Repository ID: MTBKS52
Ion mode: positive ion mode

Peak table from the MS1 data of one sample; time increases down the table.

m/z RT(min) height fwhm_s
386.035 2.42 1.7e1 5
141.963 2.44 4.5e1 13
389.195 2.44 1.5e1 2
139.026 2.44 8.8e0 5
220.129 2.45 6.3e0 5
145.938 2.46 1.1e1 4
130.970 2.47 4.5e1 6
166.082 2.47 1.6e1 4
443.156 2.48 2.6e1 5
338.100 2.49 5.0e1 2
116.073 2.49 3.8e1 3
286.179 2.49 4.4e1 3
171.023 2.50 1.6e1 3
115.955 2.50 5.1e0 5
268.101 2.51 1.1e1 4
103.057 2.53 3.5e1 3
462.227 2.54 1.2e1 4
114.072 2.54 1.0e1 6
188.044 2.56 4.4e1 3
137.064 2.57 8.6e1 6
288.203 2.57 1.8e1 4
100.077 2.57 1.2e1 3
117.944 2.57 7.1e0 5
275.987 2.57 6.1e0 4
141.962 2.58 3.7e1 13
375.207 2.58 2.9e1 3
114.974 2.59 1.4e1 4
130.968 2.60 4.1e1 6
128.952 2.60 3.9e1 10
100.511 2.60 6.7e0 5
434.164 2.60 1.0e2 5
496.258 2.60 9.1e0 5
252.075 2.63 4.0e1 4
203.144 2.64 1.1e2 4
308.090 2.64 6.9e1 5
157.135 2.64 3.2e1 3
117.105 2.64 1.6e1 3
281.152 2.65 1.1e2 3
391.240 2.65 1.4e1 3
114.068 2.65 1.3e1 5
169.976 2.65 4.1e0 4
114.078 2.66 1.3e1 6
340.140 2.67 5.1e0 3
159.967 2.68 8.8e0 12
422.167 2.70 6.5e1 3
148.076 2.70 4.5e0 3
195.114 2.71 5.1e0 3
114.977 2.72 9.1e0 7
128.956 2.73 5.8e1 4
158.964 2.74 7.3e1 6
141.966 2.74 4.7e1 5
154.987 2.74 1.0e1 5
127.039 2.75 5.1e0 3
442.219 2.77 7.1e0 3
101.039 2.77 5.1e0 4
130.968 2.77 4.8e1 8
112.069 2.77 7.1e0 8
505.258 2.77 5.1e0 4
120.083 2.79 1.0e1 7
128.952 2.80 4.0e1 7
139.028 2.80 8.1e0 3
158.965 2.81 9.1e1 3
394.174 2.82 9.1e0 3
102.098 2.82 4.1e0 5
346.197 2.82 1.6e1 3
103.037 2.84 1.0e1 3
116.078 2.84 7.1e0 3
380.174 2.84 6.1e0 5
189.126 2.85 6.0e1 3
158.968 2.86 7.9e1 3
145.937 2.87 1.1e1 4
111.023 2.88 2.5e1 5
130.968 2.88 5.2e1 6
141.962 2.89 5.1e1 10
211.069 2.89 4.1e0 5
107.079 2.89 3.0e0 5
101.037 2.90 4.6e0 5
179.157 2.91 1.4e1 3
206.025 2.93 7.1e0 4
135.104 2.93 6.5e1 3
342.222 2.93 4.9e1 5
141.966 2.94 4.0e1 6
115.967 2.94 1.0e1 6
114.073 2.94 1.0e1 5
389.205 2.94 7.1e0 5
116.077 2.95 1.0e1 3
158.014 2.95 6.1e0 4
149.952 2.98 7.1e0 7
158.969 2.99 7.9e1 4
130.971 2.99 5.1e1 14
113.967 2.99 5.0e1 15
186.963 2.99 2.4e1 4
704.255 2.99 6.1e0 3
100.505 3.00 7.1e0 4
186.956 3.03 2.1e1 5
365.121 3.04 5.1e0 4
110.027 3.04 4.6e0 4
231.176 3.07 8.7e1 3
253.128 3.07 5.5e1 2
149.042 3.07 1.8e1 4
235.150 3.08 8.5e1 3
111.022 3.09 2.5e1 5
116.074 3.09 2.1e1 4
229.163 3.10 9.8e1 4
114.076 3.10 1.2e1 5
127.039 3.10 1.1e1 4
302.194 3.11 1.2e1 3
113.963 3.12 4.2e1 6
128.955 3.14 4.8e1 12
158.967 3.15 8.6e1 22
420.149 3.15 2.7e1 3
124.957 3.15 4.1e0 4
159.098 3.18 2.3e1 3
111.999 3.19 1.0e1 4
186.961 3.20 3.0e1 6
115.959 3.20 6.5e0 4
249.085 3.21 9.0e1 4
442.015 3.21 3.3e1 4
102.086 3.21 5.1e0 6
177.071 3.22 1.9e1 5
202.005 3.22 1.0e1 2
142.961 3.26 4.1e0 3
339.110 3.27 1.0e1 5
727.213 3.28 3.4e1 4
145.932 3.31 1.3e1 4
383.102 3.32 4.5e1 2
365.098 3.32 1.4e1 6
171.071 3.33 4.8e1 4
132.099 3.33 7.1e0 3
127.036 3.34 7.1e0 4
460.230 3.35 1.4e1 3
145.093 3.37 2.3e1 3
389.223 3.37 2.1e1 3
743.230 3.38 2.5e1 4
130.970 3.40 5.1e1 10
435.138 3.40 1.2e1 4
100.512 3.40 8.1e0 9
141.964 3.41 4.5e1 10
147.049 3.42 6.9e1 3
114.973 3.42 1.1e1 5
154.995 3.42 1.2e1 7
117.935 3.42 1.0e1 5
307.187 3.43 2.0e1 3
129.049 3.43 9.5e0 3
193.079 3.44 1.1e1 5
138.982 3.45 6.1e0 4
111.028 3.46 2.6e1 6
110.020 3.47 1.2e1 6
158.967 3.48 9.6e1 29
114.970 3.48 1.1e1 9
179.070 3.50 1.8e1 4
113.967 3.51 5.6e1 42
114.077 3.51 1.9e1 4
128.953 3.52 3.9e1 8
341.135 3.52 1.4e1 2
162.035 3.54 1.4e1 3
114.073 3.55 1.0e1 5
147.048 3.59 2.8e1 5
598.161 3.59 1.5e1 3
579.136 3.60 1.1e2 4
603.142 3.60 1.0e2 3
597.139 3.60 4.7e1 5
1184.232 3.60 1.8e1 3
427.157 3.61 5.2e1 2
349.268 3.61 4.4e1 7
695.065 3.63 2.7e1 4
128.951 3.64 3.7e1 4
445.232 3.64 1.5e1 4
173.142 3.68 2.1e1 3
128.956 3.70 4.6e1 5
141.966 3.70 4.7e1 10
182.976 3.71 1.0e1 3
102.086 3.71 7.4e0 4
111.023 3.74 3.0e1 9
169.987 3.74 1.1e1 6
114.074 3.76 1.2e1 4
100.510 3.78 6.1e0 3
451.128 3.79 2.4e1 3
598.174 3.79 2.4e1 4
682.087 3.80 2.1e1 4
341.139 3.80 2.0e1 4
488.304 3.80 8.1e0 4
1214.215 3.81 6.7e1 3
147.145 3.81 1.6e1 4
603.147 3.81 1.0e2 4
407.173 3.82 4.4e1 4
773.343 3.82 5.1e0 4
474.254 3.83 1.8e1 4
154.995 3.84 8.9e0 4
603.139 3.85 9.2e1 3
608.123 3.85 8.8e1 3
635.083 3.85 6.6e1 5
605.139 3.85 1.9e1 3
318.551 3.85 7.1e0 2
597.157 3.86 5.7e1 3
600.625 3.86 2.4e1 3
1199.238 3.86 8.0e1 2
556.264 3.86 1.5e1 5
1200.226 3.87 3.2e1 3
1201.249 3.87 2.5e1 4
1184.257 3.88 4.9e1 3
571.352 3.88 8.1e0 5
633.155 3.92 9.8e1 2
1275.261 3.92 5.9e1 3
644.117 3.92 2.8e1 4
153.131 3.95 3.3e1 3
625.183 3.95 1.6e1 2
128.957 3.97 5.7e1 10
111.989 3.97 1.0e1 5
177.058 3.97 1.8e1 4
115.969 3.97 1.3e1 6
158.968 4.00 8.8e1 26
114.069 4.00 9.1e0 4
130.970 4.01 5.5e1 8
425.168 4.01 1.2e1 4
665.093 4.05 5.7e1 3
1130.318 4.05 4.9e1 3
618.077 4.06 9.6e1 3
433.117 4.06 3.5e1 4
728.213 4.07 1.1e2 4
322.186 4.09 5.5e1 3
111.019 4.09 3.2e1 10
549.136 4.09 2.2e1 7
610.267 4.10 7.4e1 4
589.599 4.11 2.2e1 3
310.052 4.14 2.6e1 5
618.087 4.15 1.1e2 5
1151.320 4.15 1.0e2 4
445.120 4.15 6.6e1 3
114.077 4.15 1.5e1 8
619.080 4.17 6.8e1 4
181.052 4.19 9.4e1 2
389.185 4.19 1.8e1 5
158.971 4.20 6.6e1 4
130.972 4.20 5.8e1 13
112.013 4.21 1.4e1 5
237.195 4.22 8.0e1 3
141.963 4.22 3.6e1 5
113.966 4.24 5.5e1 21
128.953 4.25 4.4e1 12
1244.257 4.27 7.8e1 3
633.118 4.28 6.2e1 4
552.317 4.29 9.5e1 2
738.096 4.29 3.3e1 3
530.050 4.29 1.0e1 4
115.963 4.30 1.5e1 7
112.019 4.31 1.5e1 3
652.236 4.31 7.9e0 5
186.956 4.32 3.1e1 3
610.280 4.33 1.8e1 4
158.964 4.34 7.9e1 5
111.022 4.34 3.8e1 8
111.985 4.34 2.3e1 5
737.152 4.35 4.7e1 3
817.203 4.35 1.9e1 4
151.042 4.35 1.6e1 6
186.960 4.36 2.2e1 5
537.222 4.37 2.6e1 4
100.506 4.37 8.1e0 5
105.034 4.38 1.0e2 3
756.202 4.38 8.7e1 3
597.185 4.38 8.1e1 5
113.962 4.38 3.3e1 4
147.046 4.38 2.6e1 4
554.197 4.38 6.1e0 3
395.097 4.39 1.1e2 3
511.187 4.39 3.9e1 2
801.197 4.41 6.8e1 4
609.266 4.41 2.3e1 3
791.211 4.41 3.4e1 5
841.145 4.42 7.0e1 3
235.186 4.44 3.1e1 4
115.968 4.45 1.5e1 7
565.155 4.46 6.2e1 5
130.970 4.46 4.8e1 9
420.182 4.47 1.1e1 2
110.021 4.48 9.7e0 4
145.930 4.49 8.4e0 5
158.970 4.52 9.9e1 5
201.128 4.52 1.9e1 4
182.973 4.52 1.5e1 4
279.177 4.52 8.9e1 2
113.966 4.52 5.3e1 19
597.173 4.52 4.9e1 3
171.997 4.53 1.2e1 6
480.227 4.54 5.4e1 4
130.973 4.55 6.0e1 5
158.965 4.57 9.3e1 12
110.021 4.57 1.6e1 5
111.024 4.57 4.2e1 8
511.215 4.57 1.6e1 4
112.020 4.57 1.5e1 5
128.956 4.58 5.3e1 20
113.970 4.60 5.2e1 6
577.166 4.61 9.7e1 4
356.229 4.62 6.4e1 3
370.247 4.62 4.5e1 3
581.134 4.62 2.9e1 3
115.971 4.62 1.5e1 4
348.178 4.63 3.1e1 4
169.979 4.63 1.2e1 3
592.119 4.63 1.1e1 4
233.086 4.63 6.6e1 3
137.061 4.65 6.9e1 3
596.172 4.66 5.8e1 4
756.300 4.66 1.8e1 4
145.929 4.66 7.7e0 6
313.147 4.68 6.0e1 4
561.180 4.68 1.2e1 4
578.163 4.69 3.6e1 4
114.068 4.69 6.1e0 3
111.019 4.71 3.7e1 4
112.022 4.74 1.4e1 6
114.974 4.74 1.2e1 14
130.971 4.74 6.1e1 9
117.938 4.74 9.1e0 8
113.967 4.76 5.6e1 7
411.205 4.79 3.1e1 3
113.965 4.80 4.9e1 9
375.011 4.83 7.4e1 2
177.063 4.84 9.5e1 4
855.163 4.84 8.2e1 3
624.287 4.84 8.1e1 7
695.293 4.84 1.9e1 3
764.311 4.84 1.2e1 5
763.194 4.85 7.9e1 3
648.069 4.85 2.6e1 2
773.573 4.86 7.3e1 4
1573.417 4.86 4.9e1 3
1563.356 4.86 3.4e1 3
1594.318 4.87 9.1e1 4
1543.411 4.87 6.9e1 4
797.683 4.87 5.6e1 3
1596.313 4.87 5.2e1 4
792.215 4.87 7.5e0 6
826.149 4.88 6.3e1 3
827.140 4.88 4.4e1 3
130.974 4.90 4.6e1 3
463.129 4.92 6.5e1 4
678.207 4.93 2.6e1 4
111.022 4.94 4.7e1 6
186.964 4.95 3.3e1 5
115.971 4.95 1.4e1 7
182.198 4.96 6.0e1 4
731.214 4.96 1.2e1 3
355.125 4.96 8.7e1 5
568.185 4.96 4.1e1 2
219.085 4.96 2.3e1 6
158.965 4.97 1.0e2 4
128.959 4.98 4.9e1 3
591.193 4.98 2.5e1 2
112.018 5.01 1.6e1 7
515.213 5.02 1.8e1 4
143.969 5.02 7.1e0 4
110.021 5.03 1.4e1 10
209.159 5.04 1.0e2 3
657.183 5.05 2.4e1 7
155.009 5.05 1.5e1 4
836.304 5.07 7.1e0 4
112.968 5.09 9.3e0 5
127.039 5.11 2.0e1 3
331.082 5.12 2.2e1 4
113.968 5.12 6.4e1 21
111.982 5.12 1.9e1 4
133.108 5.13 3.4e1 4
110.022 5.13 1.3e1 3
114.974 5.14 1.0e1 4
803.244 5.15 6.6e1 2
111.986 5.15 2.1e1 10
159.975 5.15 1.1e1 5
571.221 5.15 7.1e0 3
182.992 5.16 1.3e1 6
141.967 5.17 5.1e1 15
186.959 5.18 2.8e1 2
1071.358 5.18 1.3e1 4
1009.778 5.18 8.0e0 5
110.020 5.19 1.4e1 8
357.143 5.22 7.4e1 4
236.175 5.22 1.1e1 4
801.255 5.23 9.2e1 3
1008.972 5.23 1.6e1 4
123.048 5.23 4.9e1 3
778.277 5.23 4.6e1 4
115.967 5.23 1.1e1 3
186.968 5.25 3.8e1 3
731.262 5.28 3.5e1 3
112.021 5.28 2.0e1 4
592.064 5.28 8.2e1 5
766.301 5.28 4.4e1 3
588.085 5.29 9.1e1 3
1530.290 5.29 6.5e1 3
713.262 5.29 3.0e1 5
496.134 5.30 1.0e2 5
689.236 5.31 3.5e1 4
829.185 5.32 7.7e1 4
742.207 5.32 1.6e1 9
833.225 5.32 1.4e1 6
508.118 5.34 3.0e1 3
821.225 5.34 1.5e1 5
195.144 5.35 8.8e1 4
